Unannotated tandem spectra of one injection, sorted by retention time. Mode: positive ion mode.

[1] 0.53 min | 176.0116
86.007 (88), 95.011 (999), 104.015 (301), 106.999 (33), 108.040 (31), 116.006 (192), 118.007 (50), 125.014 (130), 146.010 (47)

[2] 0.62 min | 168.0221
78.017 (126), 81.992 (153), 87.024 (248), 91.986 (374), 92.997 (131), 95.021 (70), 97.014 (126), 99.015 (108), 100.003 (380), 100.999 (115), 101.998 (999), 102.963 (137), 102.995 (203), 108.020 (620), 109.009 (165), 109.996 (77), 110.012 (320), 110.937 (120), 111.138 (56), 112.011 (353), 122.979 (88), 137.012 (74), 138.022 (502), 138.998 (259), 139.019 (89), 140.001 (83), 157.021 (74)

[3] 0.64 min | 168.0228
85.006 (63), 88.013 (200), 91.986 (47), 92.989 (92), 93.019 (64), 99.983 (48), 100.004 (999), 100.995 (175), 102.000 (294), 103.003 (108), 104.024 (78), 106.002 (42), 108.016 (251), 109.012 (317), 110.010 (108), 111.008 (132), 112.003 (37), 120.980 (49), 121.021 (46), 121.992 (36), 133.989 (51), 138.003 (88), 138.017 (95), 138.992 (97), 152.001 (89), 153.007 (75), 153.987 (36), 155.026 (38)

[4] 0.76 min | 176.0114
77.989 (35), 86.006 (264), 86.991 (118), 88.001 (91), 91.080 (47), 95.011 (999), 96.004 (115), 104.017 (432), 116.008 (197), 125.011 (116)

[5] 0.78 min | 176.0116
77.001 (78), 78.990 (32), 86.007 (219), 86.926 (32), 86.994 (104), 88.002 (35), 94.973 (51), 94.985 (54), 95.011 (999), 96.000 (282), 97.006 (62), 104.016 (435), 105.018 (36), 107.004 (105), 108.998 (35), 116.007 (270), 117.004 (30), 118.032 (63), 119.992 (38), 125.013 (97), 137.002 (34), 146.008 (31)

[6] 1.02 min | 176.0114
76.999 (64), 77.990 (47), 86.005 (304), 86.995 (83), 88.988 (35), 95.010 (999), 96.008 (89), 97.996 (36), 104.014 (381), 107.001 (91), 108.010 (63), 116.007 (286), 116.992 (36), 118.990 (36), 146.009 (66), 156.986 (31)

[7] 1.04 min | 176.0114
77.000 (174), 79.022 (47), 86.005 (378), 87.002 (64), 94.971 (68), 95.009 (999), 96.003 (103), 97.004 (46), 97.028 (46), 98.940 (31), 98.984 (51), 100.929 (64), 103.065 (49), 104.014 (549), 107.983 (55), 109.000 (75), 109.028 (63), 109.986 (102), 116.005 (394), 116.146 (54), 116.994 (178), 118.949 (102), 118.992 (48), 125.012 (97), 136.043 (58), 137.001 (91), 146.007 (245), 154.969 (32)

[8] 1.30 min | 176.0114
76.998 (157), 86.004 (133), 86.986 (43), 87.002 (44), 95.011 (999), 95.982 (47), 95.999 (144), 104.016 (584), 109.988 (46), 116.006 (32), 120.971 (44), 125.011 (224), 127.006 (38), 146.009 (79)

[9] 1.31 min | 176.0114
76.992 (116), 77.002 (121), 86.006 (427), 87.985 (33), 95.011 (999), 96.003 (78), 97.002 (31), 103.982 (46), 104.016 (496), 116.007 (148), 117.998 (37), 119.000 (32), 125.008 (32), 137.001 (32), 146.008 (109)

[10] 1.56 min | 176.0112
78.994 (33), 86.004 (138), 86.977 (67), 86.992 (137), 93.925 (39), 95.010 (999), 95.999 (99), 96.008 (94), 99.099 (36), 104.015 (474), 108.014 (40), 108.996 (38), 109.985 (40), 115.982 (33), 116.012 (80), 125.011 (159), 146.011 (36), 154.968 (34)

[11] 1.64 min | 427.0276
174.972 (277), 192.980 (308), 193.982 (30), 201.007 (39), 210.992 (590), 211.988 (34), 229.001 (689), 230.005 (65), 252.986 (265), 270.995 (999), 271.998 (63), 272.999 (31), 289.005 (738), 349.010 (58)

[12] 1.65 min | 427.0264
174.934 (51), 174.972 (322), 192.980 (522), 201.010 (41), 210.991 (999), 211.996 (93), 212.991 (47), 229.001 (795), 230.009 (67), 252.985 (173), 270.996 (668), 289.003 (558), 307.022 (134), 349.007 (173), 350.018 (31)

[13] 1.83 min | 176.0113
77.000 (96), 77.990 (59), 86.005 (689), 86.994 (220), 95.010 (999), 95.093 (36), 96.010 (160), 97.007 (72), 102.940 (34), 104.014 (455), 107.001 (154), 108.996 (56), 109.989 (54), 116.006 (349), 125.013 (188), 146.005 (38), 156.986 (49)

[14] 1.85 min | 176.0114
76.998 (60), 77.988 (66), 86.006 (185), 95.010 (999), 97.004 (52), 104.015 (313), 105.014 (36), 107.006 (58), 107.988 (32), 116.008 (222), 124.994 (69)

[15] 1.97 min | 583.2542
84.960 (311), 97.026 (38), 102.972 (149), 120.981 (62), 147.951 (41), 162.976 (583), 180.986 (658), 198.994 (310), 211.143 (71), 212.132 (52), 285.115 (134), 295.096 (103), 303.128 (267), 313.109 (639), 319.157 (52), 330.908 (45), 331.120 (999), 332.123 (134), 344.193 (99), 355.184 (172), 356.197 (39), 373.111 (584), 374.118 (67), 391.124 (233), 392.131 (97), 440.754 (39), 505.234 (105), 523.240 (41)

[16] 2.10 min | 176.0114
77.001 (51), 77.993 (34), 86.008 (311), 86.996 (162), 94.962 (36), 94.979 (44), 95.010 (999), 104.015 (475), 107.007 (37), 108.010 (51), 109.988 (34), 116.006 (194), 125.012 (74), 146.005 (80), 146.088 (32)

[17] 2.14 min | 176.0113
77.001 (55), 77.989 (138), 86.006 (412), 86.994 (138), 95.010 (999), 95.120 (38), 99.006 (65), 104.016 (473), 105.005 (40), 107.002 (70), 107.992 (54), 116.008 (279), 116.997 (38), 125.010 (149), 126.011 (42), 138.979 (43), 146.010 (91)

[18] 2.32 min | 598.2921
72.084 (79), 120.045 (56), 127.081 (51), 136.076 (999), 137.078 (139), 146.063 (134), 148.036 (96), 152.074 (91), 160.039 (54), 174.053 (261), 175.058 (67), 181.097 (65), 191.082 (63), 202.050 (194), 219.077 (52), 235.142 (210), 263.139 (131), 291.136 (74), 308.164 (66), 319.132 (78), 336.152 (506), 337.156 (82), 382.140 (118), 481.208 (145), 482.215 (108), 499.216 (190), 580.275 (55), 598.288 (257)

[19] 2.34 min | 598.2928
118.087 (89), 120.047 (80), 127.087 (33), 136.076 (999), 137.078 (130), 146.061 (196), 148.040 (52), 163.087 (40), 173.089 (40), 174.055 (352), 175.062 (45), 191.080 (33), 202.051 (183), 235.143 (224), 263.137 (118), 273.124 (43), 291.118 (33), 301.116 (89), 336.154 (326), 337.160 (60), 382.141 (38), 481.206 (116), 499.215 (113), 598.287 (394)

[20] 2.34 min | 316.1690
70.066 (77), 144.081 (999), 145.077 (45), 154.064 (121), 155.060 (88), 156.076 (219), 160.006 (49), 170.052 (68), 171.092 (271), 173.102 (61), 178.964 (56), 235.092 (103), 239.064 (60), 241.078 (49), 290.052 (51)

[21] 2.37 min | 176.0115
72.993 (43), 76.998 (142), 77.988 (82), 86.005 (464), 86.992 (41), 87.999 (31), 95.009 (999), 96.001 (91), 102.951 (47), 104.015 (457), 105.012 (74), 107.001 (31), 108.003 (40), 109.986 (32), 116.005 (338), 116.125 (46), 125.012 (133), 146.004 (135)

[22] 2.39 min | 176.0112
76.990 (49), 81.937 (30), 86.005 (206), 87.930 (39), 95.009 (999), 95.996 (229), 103.984 (33), 104.014 (722), 105.014 (47), 116.006 (301), 125.011 (94), 125.998 (31), 146.006 (79)

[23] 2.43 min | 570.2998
119.047 (39), 120.044 (152), 133.096 (34), 136.075 (999), 145.072 (34), 146.060 (134), 147.065 (61), 152.071 (66), 153.074 (32), 163.083 (63), 174.055 (650), 181.094 (36), 187.080 (44), 198.073 (61), 219.072 (35), 235.143 (110), 259.131 (35), 262.160 (39), 263.142 (77), 264.144 (79), 287.054 (38), 291.136 (60), 308.160 (320), 344.153 (43), 354.164 (35), 355.154 (51), 438.070 (35), 471.226 (161)

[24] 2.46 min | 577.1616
270.052 (44), 283.059 (116), 285.092 (32), 297.076 (74), 311.057 (206), 311.093 (54), 312.054 (68), 313.068 (999), 314.071 (199), 315.077 (71), 327.086 (83), 328.084 (35), 337.112 (75), 341.065 (953), 342.066 (85), 353.097 (46), 379.118 (32), 397.129 (37), 415.132 (77)

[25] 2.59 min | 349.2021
79.022 (349), 135.072 (36), 137.059 (54), 148.056 (33), 150.090 (73), 151.035 (61), 151.080 (91), 166.062 (57), 167.064 (30), 181.047 (115), 182.056 (50), 182.138 (30), 196.072 (382), 197.078 (49), 211.044 (31), 211.096 (999), 212.099 (110), 253.107 (86), 349.200 (230)

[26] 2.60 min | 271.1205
79.024 (400), 92.983 (112), 105.041 (172), 111.046 (121), 121.051 (96), 124.872 (164), 125.061 (97), 136.057 (130), 140.026 (126), 146.016 (126), 151.035 (95), 168.041 (122), 177.027 (95), 181.049 (896), 183.071 (119), 196.070 (835), 199.057 (155), 211.097 (999), 212.105 (254), 227.999 (101), 229.038 (135), 237.032 (141), 243.049 (130), 246.046 (116), 254.002 (149), 257.030 (100), 258.033 (115), 263.992 (96)

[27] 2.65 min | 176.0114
76.998 (122), 86.005 (437), 86.994 (166), 95.010 (999), 95.983 (32), 96.004 (164), 96.993 (31), 97.009 (37), 98.985 (37), 99.008 (43), 104.014 (595), 108.989 (34), 109.988 (56), 116.007 (357), 118.026 (43), 125.015 (51), 136.957 (59), 137.000 (31), 146.008 (134)

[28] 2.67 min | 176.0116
77.985 (46), 78.989 (41), 85.983 (66), 86.004 (492), 86.993 (83), 95.009 (999), 96.000 (57), 104.015 (405), 107.002 (49), 116.006 (271), 125.008 (72)

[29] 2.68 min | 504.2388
86.058 (57), 87.044 (110), 104.068 (74), 105.068 (48), 111.059 (44), 128.070 (56), 130.089 (49), 132.050 (72), 146.093 (999), 159.043 (87), 160.049 (86), 167.035 (44), 178.084 (45), 187.037 (103), 189.055 (283), 190.060 (89), 204.082 (45), 220.075 (55), 230.092 (56), 244.101 (54), 257.082 (191), 258.085 (45), 275.090 (43), 321.071 (50), 367.018 (57), 426.244 (61), 436.329 (49), 504.235 (467)

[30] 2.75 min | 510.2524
117.072 (43), 121.066 (144), 131.051 (162), 136.077 (32), 152.108 (47), 155.085 (36), 157.067 (38), 159.045 (105), 169.075 (45), 175.037 (55), 187.039 (96), 189.055 (999), 190.058 (90), 200.046 (42), 215.069 (97), 229.086 (150), 230.094 (49), 257.081 (982), 258.089 (95), 275.088 (110), 316.105 (40), 510.252 (158)

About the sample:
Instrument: Maxis II HD Bruker q-TOF
Sample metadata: material: 2,3-dihydroxybenzoic acid; run type: standard
Data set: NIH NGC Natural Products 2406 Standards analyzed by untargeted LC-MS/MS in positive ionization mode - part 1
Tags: Natural Products, NIH, Standards, Spectral libraries, Pure compounds
